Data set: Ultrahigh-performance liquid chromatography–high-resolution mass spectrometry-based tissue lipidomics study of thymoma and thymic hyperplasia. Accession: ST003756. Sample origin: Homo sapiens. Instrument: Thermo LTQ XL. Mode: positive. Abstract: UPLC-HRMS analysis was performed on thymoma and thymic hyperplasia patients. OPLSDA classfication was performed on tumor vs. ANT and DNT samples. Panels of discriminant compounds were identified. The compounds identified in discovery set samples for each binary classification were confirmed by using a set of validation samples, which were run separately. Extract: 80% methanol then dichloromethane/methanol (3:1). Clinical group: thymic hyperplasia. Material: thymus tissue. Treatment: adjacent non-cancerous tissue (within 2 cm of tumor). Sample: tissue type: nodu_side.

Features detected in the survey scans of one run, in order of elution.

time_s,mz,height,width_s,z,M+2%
547,832.579,9.6e3,12,-,-
547,787.534,4.3e3,7,-,-
548,761.504,9.7e3,7,-,-
549,786.567,2.4e4,11,-,-
549,761.643,1.2e4,5,-,-
549,762.564,9.2e3,5,-,-
549,734.540,8.9e3,6,-,-
549,797.621,8.9e3,12,-,-
549,795.572,5.5e3,10,-,-
550,932.618,5.6e3,13,-,-
550,610.529,5.1e3,11,-,-
551,702.542,1.7e4,13,1,-
552,429.170,4.7e3,7,-,-
552,283.018,5.7e3,53,-,-
552,746.568,5.3e3,24,-,-
553,965.628,3.7e3,5,-,-
554,550.553,6.4e3,11,1,-
554,728.558,3.7e3,16,-,-
555,568.564,4.7e3,47,-,-
555,186.148,3.8e3,30,-,-
555,728.581,3.8e3,20,-,-
556,324.216,1.2e4,15,-,-
556,906.603,7.7e3,14,1,-
556,812.631,6.6e3,6,-,-
556,811.647,4.2e3,6,-,-
556,167.154,3.9e3,21,-,-
556,600.517,3.9e3,9,-,-
558,159.149,4.0e3,23,-,-
559,708.510,3.7e4,18,1,12
559,566.548,1.0e4,10,-,-
559,530.345,9.2e3,20,1,-
559,134.986,6.5e3,16,-,-
560,639.494,4.7e3,14,-,-
562,567.551,4.3e3,14,-,-
564,786.541,1.7e4,8,-,-
564,652.549,9.4e3,15,-,-
564,196.808,8.4e3,5,-,-
564,786.723,6.4e3,4,-,-
566,786.430,9.6e3,16,-,-
566,942.559,6.3e3,19,-,-
566,150.112,5.3e3,12,-,-
566,582.591,4.3e3,15,-,-
566,158.117,3.7e3,18,-,-
567,786.556,5.7e4,10,1,21
567,787.559,2.8e4,9,1,-
567,786.693,1.4e4,23,1,-
567,786.455,1.3e4,20,1,-
567,970.553,8.4e3,18,-,-
567,787.497,8.0e3,18,-,-
567,653.553,4.5e3,14,-,-
568,840.571,3.6e4,25,1,-
568,902.566,3.0e4,15,1,12
568,692.520,2.0e4,14,1,-
568,809.582,1.7e4,17,-,-
568,786.480,1.5e4,18,1,-
568,786.464,1.4e4,16,1,-
568,196.811,1.2e4,5,-,-
568,786.750,1.1e4,19,1,-
568,797.587,7.3e3,14,2,-
568,821.579,6.7e3,9,-,-
568,786.348,6.7e3,17,2,-
568,787.737,6.6e3,16,1,-
568,786.868,6.6e3,18,2,-
568,824.553,5.5e3,20,-,-
568,786.305,5.3e3,15,2,-
568,786.330,5.2e3,21,2,-
569,787.528,1.6e4,17,-,-
569,789.627,1.1e4,10,1,-
569,874.571,9.3e3,13,1,-
569,273.493,8.4e3,20,-,-
569,787.716,7.6e3,7,-,-
569,1036.546,7.3e3,11,1,-
569,786.297,6.5e3,10,2,-
569,786.272,6.3e3,21,-,-
569,965.648,5.9e3,23,-,-
569,786.126,4.7e3,11,-,-
569,786.078,3.9e3,9,3,-
569,786.146,3.9e3,10,-,-
570,965.634,8.7e3,11,-,-
570,196.778,8.7e3,14,-,-
570,786.231,5.8e3,13,1,-
570,624.518,5.1e3,18,-,-
570,785.602,4.9e3,21,2,-
571,787.579,4.4e4,19,1,-
571,787.643,4.0e4,17,1,-
571,786.363,8.0e3,12,2,-
571,787.103,5.7e3,7,3,-
571,787.407,5.6e3,9,-,-
571,842.577,5.5e3,25,-,-
571,786.255,5.0e3,6,-,-
571,786.248,4.9e3,16,-,-
571,943.562,4.2e3,20,-,-
571,788.937,4.2e3,6,-,-
571,618.016,4.2e3,29,-,-
571,787.853,3.9e3,8,2,-
571,787.878,3.9e3,16,-,-
572,786.544,4.2e4,15,1,29
572,808.579,3.9e4,15,-,-
572,787.666,1.8e4,12,1,-
572,786.506,1.7e4,17,1,-
